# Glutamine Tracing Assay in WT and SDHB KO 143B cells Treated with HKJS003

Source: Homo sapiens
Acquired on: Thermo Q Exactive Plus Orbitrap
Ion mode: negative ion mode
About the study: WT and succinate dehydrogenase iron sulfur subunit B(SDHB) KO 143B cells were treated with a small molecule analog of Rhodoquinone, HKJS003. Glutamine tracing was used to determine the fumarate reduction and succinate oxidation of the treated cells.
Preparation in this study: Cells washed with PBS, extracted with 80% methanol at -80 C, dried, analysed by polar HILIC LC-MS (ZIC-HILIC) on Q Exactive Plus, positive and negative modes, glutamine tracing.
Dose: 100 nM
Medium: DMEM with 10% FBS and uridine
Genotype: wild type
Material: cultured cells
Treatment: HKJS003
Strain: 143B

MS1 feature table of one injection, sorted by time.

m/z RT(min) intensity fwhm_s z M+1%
234.100 13.42 7.1e4 29 - -
197.058 13.42 7.1e4 26 - -
204.052 13.42 6.9e4 6 - -
197.083 13.42 6.8e4 13 - -
121.059 13.42 6.5e4 7 - -
273.111 13.42 6.4e4 9 - -
131.043 13.42 6.3e4 28 - -
215.057 13.42 6.2e4 6 - -
188.046 13.42 6.0e4 6 - -
137.071 13.42 5.7e4 30 - -
178.073 13.44 7.3e4 30 - -
220.084 13.49 8.0e4 9 - -
140.034 13.49 6.4e4 7 - -
139.014 13.49 6.0e4 15 - -
112.936 13.52 2.9e5 17 - -
119.043 13.52 6.2e4 33 - -
117.020 13.57 2.4e5 10 - -
189.041 13.57 9.9e4 25 - -
158.054 13.57 8.9e4 35 - -
192.077 13.57 8.3e4 32 - -
84.027 13.57 6.4e4 52 - -
181.051 13.57 5.9e4 19 - -
188.046 13.57 5.7e4 10 - -
172.070 13.59 1.1e5 17 - -
201.089 13.59 9.1e4 28 - -
197.083 13.59 8.0e4 16 - -
217.084 13.59 6.6e4 16 - -
222.078 13.59 5.9e4 17 - -
165.066 13.59 5.8e4 6 - -
94.040 13.61 8.4e4 19 - -
169.086 13.61 6.8e4 55 - -
206.068 13.61 6.4e4 19 - -
102.987 13.69 5.8e4 16 - -
194.057 13.71 6.8e4 26 - -
217.084 13.71 6.2e4 10 - -
176.941 13.73 9.5e4 163 - -
118.950 13.73 9.1e4 175 - -
144.019 13.73 7.5e4 26 - -
215.057 13.73 7.1e4 26 - -
107.037 13.78 1.2e5 7 - -
172.105 13.78 5.9e4 55 - -
130.058 13.78 5.8e4 15 - -
109.003 13.83 6.3e4 15 - -
117.020 13.86 1.7e5 6 - -
144.019 13.86 6.3e4 17 - -
140.071 13.90 5.8e4 33 - -
121.059 14.00 5.7e4 7 - -
131.083 14.03 1.1e5 179 - -
93.000 14.03 6.6e4 42 - -
150.001 14.03 6.0e4 36 - -
161.913 14.07 6.5e4 28 - -
127.039 14.07 5.9e4 32 - -
164.057 14.07 5.8e4 12 - -
201.089 14.07 5.7e4 9 - -
117.020 14.10 1.9e5 7 - -
155.071 14.15 8.0e4 265 - -
83.013 14.15 7.1e4 244 - -
80.010 14.19 5.9e4 73 - -
163.051 14.22 8.7e4 20 - -
164.115 14.22 6.6e4 93 - -
95.060 14.22 5.9e4 25 - -
217.084 14.24 8.5e4 29 - -
186.067 14.24 7.1e4 33 - -
153.066 14.24 6.5e4 25 - -
151.039 14.24 6.4e4 58 - -
118.932 14.24 5.9e4 28 - -
174.030 14.24 5.9e4 9 - -
99.044 14.29 8.2e4 274 - -
215.057 14.32 1.1e5 12 - -
164.065 14.32 9.1e4 32 - -
187.081 14.32 8.5e4 20 - -
167.045 14.32 7.9e4 22 - -
137.071 14.32 7.1e4 9 - -
240.100 14.32 6.9e4 4 - -
181.072 14.32 6.8e4 16 - -
124.014 14.32 6.7e4 9 - -
107.060 14.32 6.6e4 7 - -
151.070 14.32 6.2e4 6 - -
200.173 14.32 6.2e4 87 - -
186.157 14.32 6.0e4 30 - -
122.054 14.32 5.9e4 10 - -
117.020 14.41 3.5e5 19 - -
174.041 14.41 1.1e5 17 - -
136.014 14.41 9.6e4 25 - -
160.070 14.41 9.6e4 13 - -
135.038 14.41 9.2e4 19 - -
106.036 14.41 9.1e4 13 - -
197.083 14.41 9.1e4 46 - -
201.089 14.41 8.8e4 26 - -
149.082 14.41 8.3e4 23 - -
194.057 14.41 8.2e4 16 - -
188.082 14.41 7.7e4 30 - -
176.065 14.41 7.3e4 22 - -
116.079 14.41 6.4e4 15 - -
143.045 14.41 6.3e4 26 - -
165.066 14.41 6.1e4 19 - -
149.071 14.41 6.0e4 6 - -
235.084 14.41 5.9e4 4 - -
207.052 14.41 5.9e4 13 - -
168.077 14.41 5.8e4 12 - -
